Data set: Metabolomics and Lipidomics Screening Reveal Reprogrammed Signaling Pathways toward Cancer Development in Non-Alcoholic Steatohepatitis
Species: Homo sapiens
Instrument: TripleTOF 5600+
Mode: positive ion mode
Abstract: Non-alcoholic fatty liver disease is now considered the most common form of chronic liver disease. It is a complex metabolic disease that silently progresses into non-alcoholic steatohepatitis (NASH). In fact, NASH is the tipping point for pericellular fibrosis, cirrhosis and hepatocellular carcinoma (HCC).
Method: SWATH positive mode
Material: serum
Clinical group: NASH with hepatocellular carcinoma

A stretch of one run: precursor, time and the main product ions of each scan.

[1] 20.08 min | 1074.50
<pre>
548.337 72%
615.330 57%
1052.943 50%
1054.676 87%
1055.545 50%
1055.772 59%
1059.079 50%
1060.403 50%
1061.817 53%
1065.551 62%
1065.634 100%
1066.837 62%
1067.501 62%
1067.628 50%
1068.628 59%
1069.633 81%
1070.487 57%
1072.677 56%
</pre>

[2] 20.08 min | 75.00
<pre>
51.023 4%
53.002 16%
53.040 6%
55.018 3%
55.054 6%
56.050 4%
58.065 2%
59.050 100%
60.051 9%
60.083 3%
61.029 11%
65.038 5%
67.054 2%
68.052 2%
69.043 13%
70.066 7%
72.044 3%
72.081 3%
</pre>

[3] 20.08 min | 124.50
<pre>
55.052 9%
57.071 13%
58.064 51%
59.049 52%
59.072 16%
65.038 36%
67.050 10%
72.081 16%
73.063 32%
79.053 11%
91.055 15%
93.032 14%
107.075 9%
114.091 10%
118.086 100%
119.086 17%
121.026 37%
122.094 18%
</pre>

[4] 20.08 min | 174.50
<pre>
57.070 10%
59.048 10%
73.066 16%
77.038 10%
93.065 12%
102.091 12%
135.044 23%
135.109 12%
149.024 46%
152.144 10%
158.097 11%
158.155 100%
159.085 17%
159.158 16%
162.117 20%
163.041 12%
163.123 12%
170.097 14%
</pre>

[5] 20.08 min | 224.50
<pre>
55.054 13%
81.067 14%
93.067 16%
95.083 14%
112.892 14%
117.070 14%
121.098 13%
141.001 13%
149.023 100%
159.065 22%
195.114 13%
201.050 13%
205.159 77%
206.163 16%
207.162 21%
219.173 20%
220.180 34%
222.114 21%
</pre>

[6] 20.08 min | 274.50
<pre>
57.068 3%
74.095 1%
95.085 1%
121.027 2%
133.097 1%
149.022 100%
150.026 17%
151.024 1%
201.047 2%
205.084 6%
206.089 1%
251.201 2%
253.212 1%
256.297 6%
261.231 1%
270.277 2%
270.315 1%
271.282 1%
</pre>

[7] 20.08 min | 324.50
<pre>
147.080 27%
197.927 100%
277.209 36%
281.246 50%
282.248 19%
285.240 30%
293.871 21%
299.258 18%
300.354 18%
301.135 19%
304.299 28%
309.243 29%
314.342 15%
317.112 33%
319.288 34%
321.241 35%
321.901 21%
322.238 16%
</pre>

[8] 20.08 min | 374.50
<pre>
96.951 34%
124.982 23%
149.023 68%
199.924 100%
201.922 46%
259.201 22%
313.252 23%
319.265 39%
323.903 22%
331.263 82%
333.277 25%
343.264 45%
349.274 51%
351.934 38%
355.074 32%
355.274 30%
361.275 33%
371.298 27%
</pre>

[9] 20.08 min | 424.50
<pre>
133.094 39%
223.170 59%
313.256 40%
331.268 37%
355.262 52%
371.296 48%
373.281 54%
375.288 42%
387.317 57%
389.332 73%
401.276 42%
406.272 47%
409.308 41%
411.323 40%
413.340 100%
414.335 41%
415.311 52%
421.330 43%
</pre>

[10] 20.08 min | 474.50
<pre>
341.020 33%
401.340 30%
403.342 30%
411.326 37%
413.342 34%
429.338 70%
430.339 32%
431.352 43%
445.123 33%
445.335 65%
447.348 100%
448.348 45%
449.363 62%
461.324 31%
463.343 70%
465.356 95%
466.341 90%
467.340 52%
</pre>

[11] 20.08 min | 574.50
<pre>
371.224 20%
415.252 19%
496.420 20%
521.418 25%
550.385 37%
550.627 47%
551.373 41%
551.628 22%
552.397 36%
553.407 28%
556.442 39%
557.450 20%
559.471 35%
561.412 100%
562.330 26%
562.414 33%
567.336 23%
571.338 28%
</pre>

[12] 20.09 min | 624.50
<pre>
133.087 31%
355.073 41%
459.279 27%
600.471 84%
601.476 37%
603.407 36%
605.393 27%
607.372 38%
610.184 67%
611.187 52%
614.454 33%
615.362 30%
615.440 55%
616.435 35%
617.453 67%
619.487 62%
621.407 100%
622.396 50%
</pre>

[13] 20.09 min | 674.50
<pre>
184.073 34%
341.022 14%
651.390 16%
653.436 45%
654.453 29%
655.398 26%
656.488 20%
657.481 23%
658.399 14%
658.512 27%
659.405 18%
660.414 15%
661.431 28%
663.430 29%
665.421 100%
666.437 39%
667.429 16%
671.470 14%
</pre>

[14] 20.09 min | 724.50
<pre>
133.088 7%
184.074 86%
307.263 10%
701.557 6%
702.541 18%
703.577 100%
704.578 46%
705.592 14%
709.456 23%
710.454 11%
712.446 8%
714.481 9%
715.468 14%
715.974 7%
716.507 11%
717.567 8%
720.554 6%
722.512 8%
</pre>

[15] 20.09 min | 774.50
<pre>
184.074 100%
307.266 48%
577.484 34%
751.504 32%
753.494 55%
756.555 98%
757.524 80%
758.231 34%
759.228 32%
759.503 75%
760.003 59%
760.545 55%
767.481 55%
767.537 58%
768.482 42%
768.545 34%
769.964 30%
770.484 32%
</pre>

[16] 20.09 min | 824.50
<pre>
133.085 28%
184.075 28%
307.263 90%
801.494 50%
803.521 93%
804.029 72%
804.541 84%
806.576 68%
807.577 33%
810.556 35%
811.514 81%
812.533 47%
813.532 30%
817.026 48%
817.549 37%
818.513 45%
820.591 100%
821.580 36%
</pre>

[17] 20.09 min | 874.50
<pre>
307.266 30%
577.529 33%
850.548 37%
852.526 32%
853.541 32%
855.520 52%
858.519 31%
859.556 32%
861.554 45%
863.009 24%
863.629 24%
864.610 63%
866.794 25%
868.525 41%
868.999 41%
869.565 100%
870.064 71%
870.571 61%
</pre>

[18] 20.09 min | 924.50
<pre>
627.531 27%
902.035 17%
902.566 31%
903.048 17%
906.669 100%
907.497 21%
907.632 16%
907.692 46%
909.499 19%
911.547 23%
912.512 32%
912.607 19%
913.522 23%
913.593 31%
914.096 25%
914.600 28%
915.618 19%
922.667 26%
</pre>

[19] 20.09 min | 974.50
<pre>
485.332 46%
530.349 43%
532.373 35%
547.323 38%
577.383 37%
916.195 39%
957.024 70%
957.617 83%
958.152 65%
959.634 38%
960.393 40%
963.455 45%
963.595 100%
965.492 45%
968.612 58%
969.698 35%
971.546 53%
971.676 35%
</pre>

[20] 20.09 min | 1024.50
<pre>
532.366 58%
547.338 57%
548.343 82%
577.391 61%
1000.564 57%
1000.613 66%
1001.035 77%
1001.575 100%
1001.654 70%
1010.623 53%
1010.735 87%
1011.618 88%
1011.723 87%
1013.698 87%
1018.516 50%
1018.563 87%
1019.453 60%
1022.585 50%
</pre>

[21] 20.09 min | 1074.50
<pre>
542.242 60%
546.341 100%
548.362 54%
1050.694 55%
1054.466 64%
1055.709 58%
1057.564 64%
1059.576 51%
1061.546 71%
1061.641 75%
1062.645 58%
1065.585 52%
1065.690 65%
1066.636 88%
1068.919 68%
1069.604 62%
1070.083 52%
1071.955 58%
</pre>

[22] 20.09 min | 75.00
<pre>
51.023 2%
53.002 15%
53.038 8%
54.001 3%
55.053 6%
56.048 4%
57.034 2%
58.029 10%
59.049 100%
60.047 7%
60.082 4%
61.032 11%
65.038 4%
67.056 7%
69.045 14%
70.065 3%
72.042 7%
73.064 5%
</pre>

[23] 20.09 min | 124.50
<pre>
58.066 45%
59.050 29%
59.071 19%
65.039 45%
72.080 16%
73.064 25%
77.039 14%
81.070 10%
91.056 11%
93.037 12%
93.063 16%
107.077 10%
108.081 11%
114.091 10%
118.086 100%
119.088 11%
121.031 25%
122.099 15%
</pre>

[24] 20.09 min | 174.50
<pre>
69.071 12%
91.053 12%
102.093 14%
121.030 11%
133.101 12%
135.046 26%
135.104 13%
141.068 12%
143.080 11%
146.088 12%
149.024 58%
150.026 16%
157.082 13%
158.093 15%
158.155 100%
159.079 12%
159.156 11%
163.044 12%
</pre>

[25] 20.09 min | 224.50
<pre>
57.068 18%
91.052 14%
93.067 24%
129.067 14%
131.082 13%
135.114 15%
141.000 21%
149.021 95%
159.064 18%
173.080 13%
177.122 14%
205.157 100%
206.158 13%
207.162 24%
217.106 16%
219.173 18%
220.183 36%
222.109 16%
</pre>

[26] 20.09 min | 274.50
<pre>
57.070 4%
67.054 1%
71.086 1%
74.096 2%
81.070 2%
95.085 2%
121.027 4%
141.128 1%
149.023 100%
150.026 21%
151.028 2%
201.044 2%
205.086 6%
254.249 1%
255.242 1%
256.298 6%
263.234 2%
270.279 3%
</pre>

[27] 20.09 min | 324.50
<pre>
112.894 23%
119.083 23%
147.081 38%
197.928 84%
277.217 41%
281.249 100%
282.252 37%
285.247 33%
299.262 38%
301.146 41%
304.298 79%
307.242 27%
309.241 37%
314.341 30%
317.116 48%
319.296 70%
321.241 66%
321.904 26%
</pre>

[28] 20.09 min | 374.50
<pre>
149.024 73%
199.924 100%
201.923 33%
259.203 27%
319.268 64%
331.268 90%
333.282 28%
337.276 28%
343.265 69%
349.278 45%
350.282 28%
351.930 41%
355.275 33%
361.275 33%
363.296 30%
365.225 40%
367.288 27%
371.291 55%
</pre>

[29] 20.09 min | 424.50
<pre>
185.118 95%
223.170 67%
331.265 53%
355.266 81%
371.299 67%
373.273 61%
375.303 56%
389.332 67%
391.295 53%
403.330 94%
408.295 52%
409.316 58%
413.340 100%
414.344 58%
415.280 54%
419.316 50%
421.327 81%
422.332 49%
</pre>

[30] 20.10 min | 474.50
<pre>
279.230 30%
341.013 29%
403.347 28%
411.323 41%
413.335 46%
429.086 28%
429.335 93%
431.345 55%
445.330 62%
447.346 100%
448.343 50%
449.356 61%
450.364 29%
461.320 37%
463.341 75%
465.352 83%
466.331 90%
467.354 58%
</pre>

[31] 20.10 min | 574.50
<pre>
133.086 20%
279.231 21%
496.419 25%
550.378 31%
550.631 50%
551.376 45%
551.631 32%
552.396 41%
553.409 26%
556.441 45%
557.448 25%
559.376 25%
559.467 44%
561.414 100%
562.325 26%
562.413 37%
567.335 34%
571.338 38%
</pre>

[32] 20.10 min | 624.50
<pre>
133.086 33%
307.263 26%
355.069 50%
540.449 29%
600.464 74%
601.471 53%
609.448 30%
610.188 72%
611.180 51%
611.355 28%
612.189 29%
615.356 34%
615.435 49%
616.434 29%
617.443 64%
619.482 54%
621.396 100%
622.402 58%
</pre>

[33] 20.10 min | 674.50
<pre>
184.072 30%
651.469 14%
653.441 33%
654.444 17%
655.393 16%
656.492 24%
657.468 23%
658.501 29%
659.413 20%
659.510 15%
661.417 22%
662.418 16%
663.416 43%
664.456 18%
665.427 100%
666.435 50%
667.446 25%
671.446 15%
</pre>

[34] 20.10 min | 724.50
<pre>
184.072 90%
307.263 8%
701.566 11%
702.527 28%
703.576 100%
704.578 60%
705.583 10%
709.451 20%
710.464 8%
711.466 7%
712.453 12%
713.422 7%
714.458 7%
715.475 9%
715.982 7%
716.525 10%
718.581 9%
722.510 12%
</pre>

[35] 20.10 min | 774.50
<pre>
133.083 23%
184.072 91%
307.262 32%
577.481 24%
753.487 28%
756.467 35%
756.557 59%
757.555 33%
758.218 30%
758.547 27%
759.222 23%
759.492 100%
760.000 50%
760.514 37%
767.487 97%
768.492 30%
769.510 29%
770.501 25%
</pre>

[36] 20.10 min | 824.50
<pre>
307.263 51%
795.013 27%
801.484 36%
802.463 33%
803.521 100%
804.026 60%
804.537 50%
805.575 32%
806.576 55%
807.572 34%
808.559 30%
809.500 27%
811.521 60%
812.528 27%
818.516 32%
819.513 29%
820.530 32%
820.599 39%
</pre>

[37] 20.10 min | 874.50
<pre>
307.263 22%
603.539 25%
850.557 23%
852.585 19%
854.550 25%
855.542 60%
857.547 21%
858.015 25%
858.515 27%
859.022 22%
859.522 20%
861.545 21%
864.609 24%
869.556 100%
870.056 62%
870.569 59%
871.581 20%
872.558 20%
</pre>

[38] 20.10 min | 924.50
<pre>
627.544 27%
900.554 25%
901.558 32%
902.550 24%
903.563 28%
905.074 26%
905.591 39%
906.671 100%
907.666 63%
910.545 26%
912.527 24%
912.637 27%
913.010 23%
913.586 39%
914.597 27%
914.896 26%
921.998 22%
922.666 32%
</pre>

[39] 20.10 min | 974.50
<pre>
532.366 64%
546.338 60%
548.352 62%
952.702 54%
953.648 61%
956.667 77%
957.569 100%
957.644 93%
958.110 95%
958.617 50%
959.589 62%
963.665 54%
966.508 62%
966.665 62%
969.094 82%
969.614 54%
971.627 68%
972.622 68%
</pre>

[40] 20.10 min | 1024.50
<pre>
546.328 69%
548.348 80%
563.213 42%
577.393 51%
1000.591 89%
1001.059 45%
1001.562 50%
1001.872 78%
1002.623 100%
1003.640 41%
1008.227 43%
1010.615 46%
1010.711 50%
1013.679 59%
1015.547 61%
1020.636 39%
1020.696 46%
1021.616 66%
</pre>

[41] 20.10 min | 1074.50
<pre>
542.247 35%
546.337 55%
548.355 64%
577.388 52%
616.363 37%
637.189 33%
1052.500 43%
1052.696 100%
1054.717 43%
1055.879 38%
1057.787 43%
1058.538 65%
1058.812 43%
1060.887 48%
1061.683 52%
1064.645 54%
1066.657 60%
1070.526 35%
</pre>

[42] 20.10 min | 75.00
<pre>
50.015 3%
51.024 6%
53.002 16%
55.051 7%
56.047 3%
58.029 2%
58.065 2%
58.862 2%
59.049 100%
60.050 6%
61.031 11%
61.058 3%
65.039 7%
67.044 3%
69.044 16%
70.065 6%
72.044 2%
72.080 5%
</pre>

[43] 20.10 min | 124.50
<pre>
58.065 53%
59.049 61%
59.072 20%
65.038 39%
67.055 13%
72.080 24%
73.065 23%
77.037 16%
79.053 13%
91.053 19%
93.053 13%
108.078 13%
109.071 11%
111.079 20%
118.085 100%
121.029 30%
121.097 11%
122.095 18%
</pre>

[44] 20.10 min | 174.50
<pre>
57.069 11%
79.051 12%
91.053 16%
102.090 11%
105.068 11%
107.047 13%
135.042 27%
149.021 51%
150.026 17%
156.086 18%
158.093 12%
158.154 100%
159.154 12%
162.114 14%
163.042 17%
163.124 12%
170.092 15%
172.104 15%
</pre>

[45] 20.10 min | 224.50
<pre>
57.068 13%
73.063 14%
121.026 15%
129.068 17%
131.085 15%
133.099 13%
145.104 17%
149.022 100%
149.136 14%
159.062 15%
173.080 20%
177.051 13%
205.156 76%
206.156 16%
219.173 14%
220.181 28%
221.183 13%
222.113 18%
</pre>

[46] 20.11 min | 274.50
<pre>
57.070 3%
74.095 1%
119.086 1%
121.029 5%
121.100 2%
147.119 1%
149.023 100%
150.028 17%
161.096 1%
201.048 2%
205.086 8%
206.090 1%
251.200 2%
256.301 7%
257.306 2%
263.238 2%
267.176 1%
270.279 7%
</pre>

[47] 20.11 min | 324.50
<pre>
133.101 27%
147.082 37%
197.928 100%
277.216 37%
281.247 78%
285.245 32%
293.873 24%
299.259 36%
300.350 24%
301.144 26%
303.254 25%
304.302 40%
309.244 40%
317.116 48%
319.299 65%
320.303 26%
321.242 48%
321.905 27%
</pre>

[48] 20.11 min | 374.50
<pre>
129.055 31%
149.023 100%
163.077 36%
199.924 92%
319.263 36%
331.265 71%
332.273 31%
333.278 38%
343.264 86%
349.278 43%
350.304 29%
351.933 50%
355.077 32%
359.274 28%
361.277 30%
365.215 29%
368.307 32%
371.303 43%
</pre>

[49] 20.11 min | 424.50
<pre>
185.120 44%
223.169 75%
289.214 45%
331.262 83%
355.260 61%
371.289 71%
373.281 56%
375.301 55%
385.307 44%
387.305 67%
389.334 74%
391.290 65%
405.329 79%
409.313 54%
411.316 66%
413.338 100%
415.282 60%
421.332 48%
</pre>

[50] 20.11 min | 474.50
<pre>
279.229 25%
341.016 32%
411.322 40%
413.337 37%
427.318 23%
429.335 75%
431.348 53%
445.124 29%
445.326 40%
447.343 100%
448.344 39%
449.357 47%
450.358 31%
461.319 35%
463.340 76%
465.349 83%
466.333 77%
467.349 40%
</pre>

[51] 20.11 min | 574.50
<pre>
133.086 18%
371.227 21%
496.419 20%
517.344 20%
521.423 25%
550.386 30%
550.633 50%
551.385 30%
551.630 25%
552.397 27%
556.441 36%
557.438 23%
559.470 35%
561.415 100%
562.415 30%
563.336 20%
567.328 27%
571.337 28%
</pre>

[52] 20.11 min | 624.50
<pre>
133.084 31%
355.070 51%
415.251 31%
540.445 42%
600.468 71%
601.473 49%
603.417 33%
605.404 43%
610.180 71%
611.189 40%
611.355 31%
612.185 36%
615.359 34%
615.434 59%
617.453 65%
619.483 72%
621.401 100%
622.401 57%
</pre>

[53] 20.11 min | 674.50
<pre>
184.073 34%
307.260 18%
341.015 15%
651.421 16%
653.433 71%
654.433 25%
655.405 25%
656.487 28%
658.505 23%
661.416 22%
662.419 19%
663.432 26%
664.438 28%
665.421 100%
666.430 49%
667.447 22%
670.468 19%
672.483 16%
</pre>

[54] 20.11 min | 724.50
<pre>
133.085 7%
184.072 87%
307.268 8%
682.453 9%
683.467 8%
701.552 9%
702.542 30%
703.576 100%
704.422 9%
704.578 46%
705.578 12%
709.445 30%
710.457 7%
713.436 9%
714.428 8%
715.456 13%
716.500 10%
722.506 7%
</pre>

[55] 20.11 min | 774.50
<pre>
184.072 100%
307.259 46%
751.496 33%
753.467 35%
754.518 30%
755.547 31%
756.549 79%
757.556 69%
758.231 31%
758.567 29%
759.512 93%
759.999 35%
760.519 44%
767.489 75%
768.495 85%
769.514 43%
771.491 29%
772.542 34%
</pre>

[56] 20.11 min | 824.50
<pre>
184.074 28%
307.265 52%
801.489 28%
802.504 27%
803.526 100%
804.032 50%
804.530 53%
806.558 52%
807.572 40%
810.550 29%
811.522 63%
812.535 39%
813.514 34%
817.519 29%
818.512 63%
819.543 22%
820.600 44%
821.600 33%
</pre>

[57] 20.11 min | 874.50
<pre>
579.533 24%
604.544 26%
852.797 25%
854.579 32%
855.550 100%
856.556 41%
857.549 26%
858.018 25%
861.065 26%
861.559 52%
864.624 53%
866.518 29%
867.515 27%
868.599 30%
869.500 26%
869.574 55%
870.074 47%
870.561 63%
</pre>

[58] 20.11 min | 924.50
<pre>
627.528 27%
628.542 16%
900.559 17%
901.553 16%
902.536 42%
902.813 19%
906.659 100%
907.665 42%
908.452 16%
908.683 27%
909.626 18%
911.561 21%
912.497 15%
912.625 16%
913.472 18%
914.098 23%
914.570 27%
922.651 25%
</pre>

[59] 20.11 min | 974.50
<pre>
503.317 81%
505.344 53%
532.364 58%
546.325 51%
577.391 43%
916.182 43%
952.431 46%
952.580 80%
956.540 80%
957.571 100%
958.128 78%
959.156 44%
964.582 44%
965.619 71%
967.702 49%
968.062 63%
970.529 49%
971.684 59%
</pre>

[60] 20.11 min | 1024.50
<pre>
545.311 40%
546.345 64%
548.348 97%
577.377 56%
1001.065 50%
1001.604 100%
1002.048 46%
1003.637 60%
1005.630 62%
1006.657 42%
1007.514 56%
1010.726 41%
1011.573 58%
1012.523 46%
1012.725 60%
1015.609 39%
1021.625 50%
1022.659 43%
</pre>
